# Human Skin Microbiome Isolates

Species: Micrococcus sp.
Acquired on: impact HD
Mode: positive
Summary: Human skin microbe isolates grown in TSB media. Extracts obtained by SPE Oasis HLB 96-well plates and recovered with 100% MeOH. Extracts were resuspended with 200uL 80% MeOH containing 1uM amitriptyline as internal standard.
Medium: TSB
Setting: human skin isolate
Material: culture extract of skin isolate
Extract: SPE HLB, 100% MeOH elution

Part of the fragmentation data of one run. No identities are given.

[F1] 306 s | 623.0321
125.964 4%, 269.924 4%, 287.935 5%, 289.931 7%, 290.916 5%, 311.937 4%, 329.948 4%, 331.943 14%, 333.940 4%, 351.951 9%, 353.945 5%, 373.956 4%, 393.963 22%, 395.960 4%, 413.971 15%, 415.967 14%, 455.983 21%, 457.979 7%, 475.990 23%, 477.985 38%, 540.004 100%, 541.005 8%, 558.014 33%, 623.032 91%

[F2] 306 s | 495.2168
105.003 64%, 106.006 5%, 130.975 3%, 154.991 2%, 195.064 6%, 211.062 13%, 318.115 3%, 339.275 3%, 367.144 2%, 373.182 3%, 374.181 3%, 439.151 12%, 440.156 4%, 475.209 3%, 478.213 7%, 479.214 3%, 493.304 3%, 495.216 100%

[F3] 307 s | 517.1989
104.077 6%, 124.972 4%, 130.975 4%, 184.052 22%, 515.369 8%, 517.200 100%

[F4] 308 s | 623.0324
125.964 4%, 269.924 4%, 289.931 7%, 290.915 4%, 291.927 4%, 329.948 4%, 331.943 12%, 333.937 5%, 351.951 9%, 353.947 5%, 373.956 4%, 393.963 25%, 395.961 4%, 413.970 17%, 415.966 15%, 455.983 19%, 457.979 7%, 475.989 22%, 477.986 38%, 478.984 4%, 540.004 100%, 541.007 9%, 558.015 30%, 623.031 89%

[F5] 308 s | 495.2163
105.003 30%, 106.009 4%, 211.059 6%, 211.126 2%, 284.133 2%, 439.148 8%, 440.161 4%, 441.159 2%, 478.216 2%, 493.309 100%, 495.215 36%

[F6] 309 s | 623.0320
125.964 4%, 269.923 4%, 287.934 4%, 289.930 7%, 290.915 4%, 291.927 5%, 311.937 4%, 329.949 4%, 331.943 12%, 351.951 8%, 353.946 5%, 373.957 4%, 393.963 23%, 395.958 5%, 413.970 13%, 415.966 11%, 455.983 20%, 457.979 6%, 475.990 24%, 477.985 39%, 478.980 5%, 540.004 100%, 541.007 10%, 558.015 32%, 623.031 94%

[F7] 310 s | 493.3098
70.028 3%, 105.001 3%, 130.974 4%, 136.047 3%, 229.136 12%, 230.147 3%, 235.124 3%, 381.175 3%, 491.326 2%, 493.311 100%

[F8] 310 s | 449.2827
70.028 5%, 100.959 3%, 111.047 3%, 120.051 4%, 130.974 10%, 148.985 5%, 171.041 10%, 187.005 3%, 205.022 3%, 449.282 100%

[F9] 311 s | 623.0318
269.923 4%, 287.936 4%, 289.931 8%, 290.915 4%, 291.926 4%, 309.940 4%, 329.948 4%, 331.944 13%, 351.952 10%, 353.948 4%, 373.957 4%, 393.963 22%, 395.958 5%, 413.972 14%, 415.966 14%, 455.983 20%, 457.978 8%, 475.990 22%, 477.986 38%, 540.004 100%, 541.007 8%, 558.015 31%, 623.031 89%

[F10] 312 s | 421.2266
112.962 15%, 130.974 39%, 146.957 80%, 148.988 70%, 167.001 33%, 183.129 12%, 203.025 15%, 211.125 15%, 221.038 47%, 223.037 11%, 267.930 9%, 321.132 79%, 322.134 11%, 331.951 12%, 393.965 11%, 419.175 13%, 419.232 8%, 419.302 7%, 421.225 100%

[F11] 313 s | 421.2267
98.943 10%, 112.961 14%, 130.975 100%, 141.062 10%, 146.957 35%, 148.987 85%, 166.999 29%, 203.023 10%, 221.039 17%, 230.093 12%, 321.130 31%, 331.941 8%, 351.945 7%, 393.961 12%, 419.178 19%, 421.226 55%

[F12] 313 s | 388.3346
88.043 11%, 130.975 6%, 132.075 73%, 133.080 6%, 148.991 8%, 166.998 5%, 283.249 100%, 284.252 27%, 388.336 17%

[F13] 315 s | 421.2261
84.048 12%, 130.975 100%, 146.957 12%, 148.990 48%, 167.000 27%, 186.941 13%, 211.126 16%, 221.036 11%, 321.133 36%, 351.949 13%, 362.256 10%, 373.952 12%, 393.962 11%, 421.223 56%

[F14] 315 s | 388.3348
70.028 5%, 88.044 4%, 114.063 6%, 130.975 13%, 132.075 63%, 133.079 8%, 140.044 5%, 148.985 8%, 283.249 100%, 284.255 24%, 388.333 10%

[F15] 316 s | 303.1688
74.990 6%, 120.985 46%, 136.983 70%, 137.034 6%, 137.984 6%, 152.979 54%, 153.980 6%, 154.995 39%, 170.992 100%, 171.996 8%, 172.987 10%, 203.075 9%, 204.070 5%, 219.067 11%, 221.087 7%, 237.081 13%

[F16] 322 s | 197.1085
70.029 42%, 72.045 10%, 98.029 73%, 100.045 11%, 109.045 7%, 111.999 5%, 124.085 37%, 125.043 5%, 135.068 6%, 141.113 11%, 150.944 5%, 151.098 8%, 153.044 13%, 154.049 100%, 169.110 36%, 180.078 9%, 197.109 30%

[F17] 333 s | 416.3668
120.054 5%, 136.906 5%, 228.960 8%, 246.975 5%, 283.250 82%, 284.252 15%, 297.266 100%, 298.272 27%, 299.275 5%, 303.007 6%

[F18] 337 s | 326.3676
110.038 1%, 184.184 1%, 186.201 24%, 187.205 3%, 326.368 100%

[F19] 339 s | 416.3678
70.030 2%, 88.041 2%, 114.063 8%, 119.057 5%, 132.075 80%, 133.079 9%, 150.090 6%, 228.966 3%, 246.969 4%, 283.254 6%, 297.264 3%, 311.283 100%, 312.286 29%, 313.289 7%, 416.368 24%

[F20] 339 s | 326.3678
184.185 4%, 186.202 29%, 187.202 3%, 326.368 100%

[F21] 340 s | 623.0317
125.964 4%, 269.922 5%, 287.934 4%, 289.931 8%, 290.915 4%, 291.926 4%, 329.947 4%, 331.944 13%, 333.939 4%, 351.952 9%, 353.948 4%, 373.957 4%, 391.967 4%, 393.964 22%, 395.960 4%, 413.971 12%, 415.966 14%, 455.983 18%, 457.979 7%, 475.990 22%, 477.985 37%, 478.985 5%, 540.003 100%, 541.007 11%, 558.014 32%, 623.032 88%

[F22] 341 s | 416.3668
67.017 3%, 84.047 4%, 88.042 7%, 114.062 5%, 119.059 4%, 132.076 73%, 133.079 8%, 150.088 8%, 210.950 3%, 228.959 4%, 246.980 3%, 251.033 11%, 297.267 4%, 311.284 100%, 312.285 17%, 416.370 16%

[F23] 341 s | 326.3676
130.021 2%, 186.201 22%, 187.201 2%, 326.366 100%

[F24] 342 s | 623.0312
269.922 4%, 287.936 4%, 289.931 6%, 290.916 5%, 331.943 12%, 333.939 5%, 351.951 10%, 353.947 4%, 373.957 4%, 393.964 23%, 413.971 16%, 415.967 14%, 455.983 21%, 457.979 6%, 475.990 22%, 477.986 38%, 540.004 100%, 541.005 9%, 558.015 32%, 623.031 94%

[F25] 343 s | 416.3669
88.042 4%, 114.063 6%, 119.056 5%, 132.075 66%, 150.090 7%, 251.031 6%, 283.253 3%, 307.103 6%, 311.282 100%, 312.286 26%, 416.368 27%

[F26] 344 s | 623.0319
289.931 8%, 290.915 4%, 291.927 4%, 329.947 4%, 331.944 13%, 351.951 9%, 353.948 4%, 391.967 4%, 393.963 23%, 395.959 5%, 413.971 14%, 415.966 12%, 455.983 20%, 457.979 6%, 475.990 22%, 477.986 39%, 478.979 4%, 540.004 100%, 541.009 9%, 558.015 33%, 559.018 4%, 623.032 89%

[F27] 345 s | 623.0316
125.964 4%, 269.922 4%, 287.935 5%, 289.930 7%, 291.925 4%, 329.948 4%, 331.944 11%, 333.937 5%, 351.951 8%, 352.935 4%, 353.947 5%, 373.955 4%, 393.964 25%, 395.960 4%, 413.971 17%, 415.966 13%, 455.981 20%, 457.977 6%, 475.989 24%, 477.985 40%, 478.983 4%, 540.004 100%, 541.006 10%, 558.015 34%, 623.032 84%

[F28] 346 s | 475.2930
105.004 4%, 195.062 4%, 229.137 6%, 245.050 3%, 251.031 100%, 252.033 12%, 307.098 82%, 308.099 18%, 325.113 3%, 363.163 61%, 364.167 18%, 365.175 3%, 419.225 3%, 473.302 2%

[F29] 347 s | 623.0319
125.964 4%, 269.923 4%, 287.936 5%, 289.930 6%, 290.914 5%, 311.936 4%, 329.947 4%, 331.943 14%, 333.940 5%, 351.952 9%, 353.946 5%, 373.956 4%, 393.964 25%, 395.958 4%, 413.970 16%, 415.966 16%, 455.983 19%, 457.980 7%, 475.989 25%, 477.984 37%, 540.003 100%, 541.006 12%, 558.015 36%, 623.032 90%

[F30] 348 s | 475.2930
105.003 7%, 217.116 5%, 229.137 13%, 245.050 4%, 251.031 92%, 252.035 7%, 307.097 100%, 308.101 25%, 363.164 69%, 364.167 20%, 365.165 5%, 419.229 5%, 473.326 3%

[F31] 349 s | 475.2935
147.091 2%, 217.116 3%, 229.137 5%, 251.031 100%, 252.035 10%, 269.042 3%, 307.098 92%, 308.104 19%, 309.105 4%, 325.107 2%, 363.164 70%, 364.167 22%, 365.167 3%, 419.226 6%

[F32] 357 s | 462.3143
299.047 3%, 350.183 10%, 462.314 100%

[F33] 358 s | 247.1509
70.030 6%, 98.030 9%, 120.052 14%, 124.059 100%, 125.061 5%, 148.063 16%, 149.063 7%, 154.050 23%, 165.090 14%, 245.112 5%

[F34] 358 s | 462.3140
171.118 3%, 223.047 3%, 228.966 2%, 238.053 4%, 299.051 4%, 350.185 14%, 351.189 3%, 352.189 3%, 459.349 3%, 462.314 100%

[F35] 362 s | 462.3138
223.138 6%, 224.052 5%, 350.180 10%, 459.304 7%, 462.312 100%

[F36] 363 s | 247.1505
83.025 6%, 98.027 4%, 103.024 4%, 107.031 12%, 120.053 23%, 124.059 100%, 148.063 13%, 149.068 5%, 153.045 8%, 154.049 21%, 165.091 10%, 172.089 10%, 174.106 6%

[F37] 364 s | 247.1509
103.025 11%, 107.030 9%, 120.053 25%, 124.059 100%, 125.062 8%, 148.062 21%, 153.049 5%, 154.049 25%, 165.089 11%, 172.090 9%

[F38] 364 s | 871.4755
85.068 4%, 194.987 3%, 243.215 4%, 256.944 7%, 274.955 80%, 275.956 2%, 299.246 100%, 300.250 23%, 348.992 4%, 555.211 6%, 573.217 94%, 574.224 18%, 575.224 5%, 869.408 2%, 871.471 24%

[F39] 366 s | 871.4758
176.968 3%, 243.216 3%, 256.945 11%, 274.956 89%, 299.246 98%, 300.249 23%, 348.996 4%, 401.187 2%, 555.202 8%, 573.218 100%, 574.221 25%, 575.233 6%, 576.214 2%, 871.473 27%

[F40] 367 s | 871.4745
194.983 3%, 243.223 3%, 256.945 5%, 274.957 55%, 299.246 90%, 300.251 16%, 301.255 2%, 348.998 4%, 555.205 5%, 556.212 3%, 573.216 100%, 574.223 16%, 575.220 4%, 871.476 16%
